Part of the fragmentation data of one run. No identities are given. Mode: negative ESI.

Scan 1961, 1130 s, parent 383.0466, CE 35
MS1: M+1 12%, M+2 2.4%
strong (>30%): 341.2161
medium (5-30%): 323.0811 284.9612 110.8757
weak (<5%): 364.2268 338.9143 299.2936 272.1739 252.8904 144.0311

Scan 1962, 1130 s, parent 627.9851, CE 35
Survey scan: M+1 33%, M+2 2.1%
strong (>30%): 530.1992 435.9966
medium (5-30%): 610.6460 610.0233 516.4130 514.5410 452.1655 432.0312 427.1962 395.1071 370.2751 347.2501 332.2278 322.3260 320.2857 306.9909 304.1341 242.8456

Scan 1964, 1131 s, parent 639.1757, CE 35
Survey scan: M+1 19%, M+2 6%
strong (>30%): 621.2720 510.1983 352.1425 320.1373
medium (5-30%): 318.1634 302.1852 286.1165 268.0347
weak (<5%): 492.2973

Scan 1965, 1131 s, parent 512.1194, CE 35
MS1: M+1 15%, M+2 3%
strong (>30%): 494.2791 422.1207 383.3040 352.9146 319.9070 319.0245 191.1046
medium (5-30%): 493.6771 467.9011 428.1405 385.2302 358.1832 322.3399 287.2214 229.1015 199.1559 192.9525 176.0217

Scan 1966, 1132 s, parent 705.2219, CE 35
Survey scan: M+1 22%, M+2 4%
strong (>30%): 383.9258 362.2444
medium (5-30%): 666.3358 662.3121 661.4594 660.3519 607.3864 512.2905 454.9449 439.3364 438.1165 436.8610 432.0587 392.3292 382.9139 347.2246 344.0233 210.8765

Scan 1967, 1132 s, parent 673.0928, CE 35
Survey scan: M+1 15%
strong (>30%): 538.1665
medium (5-30%): 541.2436 522.1038 440.2197 424.1149 390.1060 362.1277 344.1384 328.1306
weak (<5%): 654.2693 575.1847 474.0605 442.0759 326.1850 310.0516 273.0002 211.0506

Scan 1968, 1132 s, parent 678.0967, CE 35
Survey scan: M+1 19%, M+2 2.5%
strong (>30%): 411.0112 408.1439
medium (5-30%): 659.1896 548.2078 358.0707 356.0579 349.1335 346.1789 331.0890 273.0328
weak (<5%): 660.3030 598.3619 580.1133 549.2536 390.0923 328.1025 313.0439

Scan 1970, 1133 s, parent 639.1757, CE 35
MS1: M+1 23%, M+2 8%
strong (>30%): 510.1891 320.1866
medium (5-30%): 621.2733 352.0674 318.1039 286.2303 268.1077
weak (<5%): 492.2349 302.1408

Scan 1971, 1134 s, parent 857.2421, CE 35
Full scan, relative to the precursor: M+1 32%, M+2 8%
strong (>30%): 665.1008 664.1547 646.3215
medium (5-30%): 840.0963 838.6555 667.0433 663.2046 647.1559 512.7094
weak (<5%): 795.4554 734.8171 610.3764 550.6235 472.3861 386.8795

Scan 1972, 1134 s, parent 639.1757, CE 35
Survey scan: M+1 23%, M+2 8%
strong (>30%): 621.2214 510.1902 320.1775
medium (5-30%): 622.2049 511.2072 352.1178 321.1515 318.1636 286.1730 268.1837
weak (<5%): 492.2009 353.1009 302.1884 287.1927

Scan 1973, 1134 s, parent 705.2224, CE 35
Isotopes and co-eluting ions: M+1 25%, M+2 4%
strong (>30%): 667.3510 666.4086
medium (5-30%): 688.1956 686.9569 669.3215 668.3732 662.4778 607.4033 581.2117 513.1580 512.2707 459.0638 458.2880 456.0586 408.0433 384.4626 362.0385 341.2549

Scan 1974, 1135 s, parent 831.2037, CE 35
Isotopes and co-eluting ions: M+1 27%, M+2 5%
strong (>30%): 812.3620 727.9656 711.4060 531.2175
medium (5-30%): 639.2659 546.3885 329.6602

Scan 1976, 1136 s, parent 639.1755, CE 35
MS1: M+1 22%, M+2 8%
strong (>30%): 510.1743 352.1624 320.1247
medium (5-30%): 621.1757 318.1946 286.0702 268.2037
weak (<5%): 492.2911 302.0629

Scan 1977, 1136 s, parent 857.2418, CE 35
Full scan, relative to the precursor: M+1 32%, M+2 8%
strong (>30%): 665.2650 664.1972 663.3673
medium (5-30%): 838.2111 647.1475 515.0340
weak (<5%): 813.1184 646.3102 548.3867

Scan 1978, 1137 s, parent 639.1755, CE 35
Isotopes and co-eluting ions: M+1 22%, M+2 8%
strong (>30%): 621.2422 510.1847 320.1717
medium (5-30%): 622.2991 511.2193 352.1022 321.2094 318.1875 286.2043
weak (<5%): 492.1865 353.1685 302.2758 268.1707

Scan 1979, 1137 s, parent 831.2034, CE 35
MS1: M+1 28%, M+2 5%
strong (>30%): 767.2358 741.3213 639.0060 595.1724 488.5664
medium (5-30%): 695.1489 544.6414

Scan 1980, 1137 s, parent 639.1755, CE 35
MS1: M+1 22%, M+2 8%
strong (>30%): 623.2343 622.2465 512.3026 511.2093 322.1282 321.1702 320.1309
medium (5-30%): 510.2748 354.1322 353.2959 352.1447 319.1552 318.1276 287.1367 286.1702 268.0819
weak (<5%): 303.0991 302.1992

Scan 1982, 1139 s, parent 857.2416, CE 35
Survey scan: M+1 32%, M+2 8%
strong (>30%): 665.1968 664.1967
medium (5-30%): 663.2030 646.5585 550.3682 499.0670 438.1260
weak (<5%): 710.3098 647.5303 536.4684 535.2946 427.0619 323.9689

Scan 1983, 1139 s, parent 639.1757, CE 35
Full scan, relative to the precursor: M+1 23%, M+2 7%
strong (>30%): 621.2158 510.1862 352.1181 320.1469
medium (5-30%): 622.2381 511.1726 353.1664 321.2065 318.1062 286.1602
weak (<5%): 492.3359 302.0435 287.2136 268.1704

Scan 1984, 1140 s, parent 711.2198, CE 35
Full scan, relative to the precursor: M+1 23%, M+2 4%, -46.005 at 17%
strong (>30%): 665.3528
weak (<5%): 693.2930 692.6869 560.1818 548.3568 421.2192 366.1124

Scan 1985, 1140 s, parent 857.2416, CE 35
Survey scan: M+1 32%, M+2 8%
strong (>30%): 840.5027 666.0095 665.1757 646.5593 342.9752
medium (5-30%): 828.1636 724.1290 666.6581

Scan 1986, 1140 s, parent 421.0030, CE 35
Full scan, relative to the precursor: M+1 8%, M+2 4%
strong (>30%): 191.0110
medium (5-30%): 402.9144 320.1543 316.9712
weak (<5%): 358.8397

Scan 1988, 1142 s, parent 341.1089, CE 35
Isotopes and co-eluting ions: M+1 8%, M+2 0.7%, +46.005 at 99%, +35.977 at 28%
strong (>30%): 178.9045
medium (5-30%): 161.0049 149.0566 142.9970 130.9711 118.9291 112.9224 100.9761

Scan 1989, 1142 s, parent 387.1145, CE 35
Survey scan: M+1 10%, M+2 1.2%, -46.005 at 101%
strong (>30%): 341.1174

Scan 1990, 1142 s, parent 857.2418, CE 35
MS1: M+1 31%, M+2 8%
strong (>30%): 666.2114 664.9783
medium (5-30%): 839.3566 570.3527 516.1686

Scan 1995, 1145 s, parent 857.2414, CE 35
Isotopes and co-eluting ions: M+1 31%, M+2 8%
strong (>30%): 839.2311 665.1271
medium (5-30%): 822.2420 666.5283

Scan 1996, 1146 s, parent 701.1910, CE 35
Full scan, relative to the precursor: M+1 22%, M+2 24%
strong (>30%): 665.2551
weak (<5%): 539.2954 503.0001 485.1481 442.8929

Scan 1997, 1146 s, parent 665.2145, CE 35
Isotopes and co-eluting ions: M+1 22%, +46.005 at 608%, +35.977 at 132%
strong (>30%): 383.1729
medium (5-30%): 485.3296 442.9822 340.9950 323.2204 221.1205
weak (<5%): 647.3405 541.5266 503.1596 473.3408 412.9118

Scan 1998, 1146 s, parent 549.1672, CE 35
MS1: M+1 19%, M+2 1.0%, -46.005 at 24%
strong (>30%): 503.2619

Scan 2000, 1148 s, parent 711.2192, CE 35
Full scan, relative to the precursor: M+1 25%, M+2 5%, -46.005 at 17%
strong (>30%): 693.8420 667.1240 666.4677 665.7515 561.1670 520.1100
medium (5-30%): 691.1124 596.9978 584.3731 529.0745 407.9453 402.0984 369.9468

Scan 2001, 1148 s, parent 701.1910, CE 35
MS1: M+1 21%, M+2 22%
strong (>30%): 665.2518
weak (<5%): 539.3220 503.0157 442.7753 383.1788 341.0957

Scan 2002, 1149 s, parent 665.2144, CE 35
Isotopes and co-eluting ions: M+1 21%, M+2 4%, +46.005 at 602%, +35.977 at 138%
strong (>30%): 485.1807 383.1860 341.0900
medium (5-30%): 503.1611 442.9965 323.1793 221.0791

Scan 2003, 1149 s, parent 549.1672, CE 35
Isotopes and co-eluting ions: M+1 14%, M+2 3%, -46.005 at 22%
strong (>30%): 503.2991
weak (<5%): 531.2457

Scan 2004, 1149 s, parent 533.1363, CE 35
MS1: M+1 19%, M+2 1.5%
strong (>30%): 515.4564 512.9799 501.8820 498.0287 497.2513 438.0506 404.0308 344.3135 275.3354 257.0173 247.0554 190.8605
medium (5-30%): 514.4518 456.7504 427.7606 374.1671 369.8873 358.9182

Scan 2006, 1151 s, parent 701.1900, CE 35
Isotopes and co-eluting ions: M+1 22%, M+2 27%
strong (>30%): 665.2708
weak (<5%): 539.2704 502.9365 442.9561 383.2677 341.0155

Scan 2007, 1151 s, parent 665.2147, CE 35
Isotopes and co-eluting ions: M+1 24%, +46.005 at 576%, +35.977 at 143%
strong (>30%): 383.2720
medium (5-30%): 485.2913 443.0010 341.0859
weak (<5%): 503.1695 322.8881 280.8414 221.0907

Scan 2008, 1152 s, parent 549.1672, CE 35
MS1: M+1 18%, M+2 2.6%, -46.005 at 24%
strong (>30%): 503.3080
weak (<5%): 531.2689

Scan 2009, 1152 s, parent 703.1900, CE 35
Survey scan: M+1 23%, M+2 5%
strong (>30%): 666.2889 665.2437
medium (5-30%): 667.3367
weak (<5%): 541.2922 540.3286 443.0640 341.0134

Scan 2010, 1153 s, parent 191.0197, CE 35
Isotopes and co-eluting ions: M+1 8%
strong (>30%): 110.8687
medium (5-30%): 172.8866
weak (<5%): 129.0522

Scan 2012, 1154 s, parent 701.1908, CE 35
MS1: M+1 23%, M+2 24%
strong (>30%): 666.2869 665.3027
medium (5-30%): 667.2874
weak (<5%): 540.9814 383.3023 341.0632

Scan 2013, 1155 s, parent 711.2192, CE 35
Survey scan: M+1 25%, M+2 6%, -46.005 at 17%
strong (>30%): 667.3626
medium (5-30%): 669.3207 666.1036 621.5264 609.0327 584.0946 539.2837 483.2910 394.1460 355.1918 333.0793
weak (<5%): 695.1936 619.3674 481.9685 445.7858 344.4232 328.9755

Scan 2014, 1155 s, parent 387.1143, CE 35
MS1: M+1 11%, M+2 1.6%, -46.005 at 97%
strong (>30%): 342.1613
medium (5-30%): 341.3430
weak (<5%): 344.1337

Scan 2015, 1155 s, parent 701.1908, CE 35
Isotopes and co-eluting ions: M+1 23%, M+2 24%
strong (>30%): 666.2860 665.2791
weak (<5%): 539.1307 503.1205

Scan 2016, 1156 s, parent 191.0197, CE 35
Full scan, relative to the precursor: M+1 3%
strong (>30%): 110.8779
medium (5-30%): 172.8785
weak (<5%): 128.9262

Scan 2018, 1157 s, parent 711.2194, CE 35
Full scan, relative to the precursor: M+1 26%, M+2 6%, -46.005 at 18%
strong (>30%): 695.5013 677.6894 669.3524 667.3846 666.0840 640.1061
medium (5-30%): 677.0049 628.9918 625.0107 609.0153 445.0197 428.3401 377.9169 370.2415 369.0917 363.0134

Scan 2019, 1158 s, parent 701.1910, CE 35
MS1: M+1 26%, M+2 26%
strong (>30%): 666.3052 665.2869
medium (5-30%): 667.3748
weak (<5%): 541.2462 502.9991 443.0171 383.2155 340.9070

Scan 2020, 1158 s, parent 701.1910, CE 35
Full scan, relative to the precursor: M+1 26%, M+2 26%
strong (>30%): 665.2662
medium (5-30%): 666.3181
weak (<5%): 539.1669 503.0849

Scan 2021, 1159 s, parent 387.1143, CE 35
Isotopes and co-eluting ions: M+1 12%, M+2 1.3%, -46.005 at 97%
strong (>30%): 342.1985
medium (5-30%): 341.3024

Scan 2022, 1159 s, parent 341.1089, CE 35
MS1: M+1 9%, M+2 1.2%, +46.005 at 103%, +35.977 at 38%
strong (>30%): 180.0268 178.9093
medium (5-30%): 324.2680 297.9613 254.0827 220.8488 161.9012 161.0201 143.9578 143.0100 126.0285 119.8883 119.0224 113.9635 112.8624 100.9088
weak (<5%): 280.9824 102.0645

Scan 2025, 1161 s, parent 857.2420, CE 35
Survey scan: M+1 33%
strong (>30%): 821.3452 669.5727 665.3107 575.2751
medium (5-30%): 839.5369 588.4562 485.3134 396.9520

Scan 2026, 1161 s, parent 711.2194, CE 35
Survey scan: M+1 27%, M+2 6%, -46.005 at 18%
strong (>30%): 667.3398
medium (5-30%): 669.3223 668.5671 666.6318 632.1702 606.7321 521.0145 480.8830 461.2245 430.1760 372.9593 360.4339
weak (<5%): 695.2415

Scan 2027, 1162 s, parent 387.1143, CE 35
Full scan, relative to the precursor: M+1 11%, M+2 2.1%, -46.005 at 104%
strong (>30%): 342.1667
medium (5-30%): 341.1371
weak (<5%): 344.1517

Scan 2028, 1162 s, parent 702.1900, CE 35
strong (>30%): 666.3509 665.2349
weak (<5%): 539.1018 503.1937 442.8701 383.2200 340.9649

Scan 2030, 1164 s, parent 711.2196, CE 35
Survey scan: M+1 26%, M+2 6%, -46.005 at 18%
strong (>30%): 665.2736

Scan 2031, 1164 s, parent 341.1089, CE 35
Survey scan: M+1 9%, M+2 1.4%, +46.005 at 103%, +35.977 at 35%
strong (>30%): 179.0007
medium (5-30%): 161.0122 142.9878 125.0167 118.9553 112.9631 100.9408
weak (<5%): 148.9598

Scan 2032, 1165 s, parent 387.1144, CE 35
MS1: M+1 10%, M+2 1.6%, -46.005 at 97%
strong (>30%): 341.1232

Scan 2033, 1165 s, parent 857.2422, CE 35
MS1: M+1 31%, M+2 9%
strong (>30%): 670.2745 515.2287
medium (5-30%): 666.4522

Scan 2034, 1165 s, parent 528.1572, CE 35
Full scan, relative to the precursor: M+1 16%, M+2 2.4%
strong (>30%): 484.0467 185.8848
medium (5-30%): 509.7368 505.9452 491.9606 439.7249 424.2100 341.2332
weak (<5%): 467.5155 430.2555 401.8746 395.2962 353.1132 347.1279

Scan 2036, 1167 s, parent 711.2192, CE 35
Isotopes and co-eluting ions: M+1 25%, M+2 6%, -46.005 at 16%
strong (>30%): 665.3378

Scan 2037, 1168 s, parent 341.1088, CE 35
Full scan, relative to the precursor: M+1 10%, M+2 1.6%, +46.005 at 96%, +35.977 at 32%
strong (>30%): 178.8959
medium (5-30%): 160.9081 148.9807 143.0333 130.8478 118.9640 112.9538 100.9275
weak (<5%): 280.9473

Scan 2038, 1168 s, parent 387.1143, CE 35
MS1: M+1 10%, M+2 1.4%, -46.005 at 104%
strong (>30%): 341.1365

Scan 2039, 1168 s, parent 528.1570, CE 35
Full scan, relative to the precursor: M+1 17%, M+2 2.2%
strong (>30%): 484.0818 185.8450
medium (5-30%): 424.0833 341.2440
weak (<5%): 492.0936 482.2901 481.6604 464.9952 340.1570 318.0306

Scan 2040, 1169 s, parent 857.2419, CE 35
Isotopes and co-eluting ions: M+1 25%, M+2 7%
strong (>30%): 669.0740 639.4495
medium (5-30%): 766.4084 665.8019

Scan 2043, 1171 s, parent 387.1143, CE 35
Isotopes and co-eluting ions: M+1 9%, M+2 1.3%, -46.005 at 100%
strong (>30%): 341.1843

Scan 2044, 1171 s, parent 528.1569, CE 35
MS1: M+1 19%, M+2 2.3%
strong (>30%): 484.1730 341.2473 185.9216
medium (5-30%): 509.7266 439.9401 424.0737
weak (<5%): 491.9546 481.3050 412.0550

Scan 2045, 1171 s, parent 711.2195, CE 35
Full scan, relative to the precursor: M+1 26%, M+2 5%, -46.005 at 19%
strong (>30%): 666.3214
medium (5-30%): 668.1371 665.2806 525.2398 503.1926 485.3831 271.1568
weak (<5%): 693.1453

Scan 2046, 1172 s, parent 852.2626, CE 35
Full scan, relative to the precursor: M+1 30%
strong (>30%): 665.3404
medium (5-30%): 808.0814

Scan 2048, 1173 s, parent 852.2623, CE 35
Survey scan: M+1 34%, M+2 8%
strong (>30%): 665.2732
medium (5-30%): 808.1978

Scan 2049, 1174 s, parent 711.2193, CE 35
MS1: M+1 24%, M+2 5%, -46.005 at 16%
strong (>30%): 668.1993 666.2808 665.2009
medium (5-30%): 615.2671 578.1953 538.3022 503.3927 469.3033 265.0507
weak (<5%): 568.3293 549.4101

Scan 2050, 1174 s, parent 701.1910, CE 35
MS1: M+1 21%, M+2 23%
strong (>30%): 665.2693
weak (<5%): 539.1887 442.8886 383.2170

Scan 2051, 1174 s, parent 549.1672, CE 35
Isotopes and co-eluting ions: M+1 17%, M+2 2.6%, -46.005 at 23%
strong (>30%): 503.2446
weak (<5%): 531.0842

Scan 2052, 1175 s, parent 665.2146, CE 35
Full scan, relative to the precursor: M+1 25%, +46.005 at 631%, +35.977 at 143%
strong (>30%): 485.2610 383.2165 341.0862
medium (5-30%): 597.7149 502.7144 443.1018 221.0505
weak (<5%): 590.1926 503.4247 477.8758 442.4767 412.8102 323.1387 280.8774

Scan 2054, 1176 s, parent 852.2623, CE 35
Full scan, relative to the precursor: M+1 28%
strong (>30%): 665.2812
medium (5-30%): 808.2143

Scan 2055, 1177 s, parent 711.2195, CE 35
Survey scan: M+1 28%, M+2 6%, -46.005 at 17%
strong (>30%): 668.0739 666.3996 665.2889
medium (5-30%): 538.0262 525.1911 506.2113 429.1485
weak (<5%): 489.8878 485.1905 389.9485 386.1799 326.0407

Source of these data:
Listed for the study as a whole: food metagenome, blank sample
Acquired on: LTQ-FT (Thermo Fisher Scientific)
Sample: organism: food metagenome; food: Tofu
Project: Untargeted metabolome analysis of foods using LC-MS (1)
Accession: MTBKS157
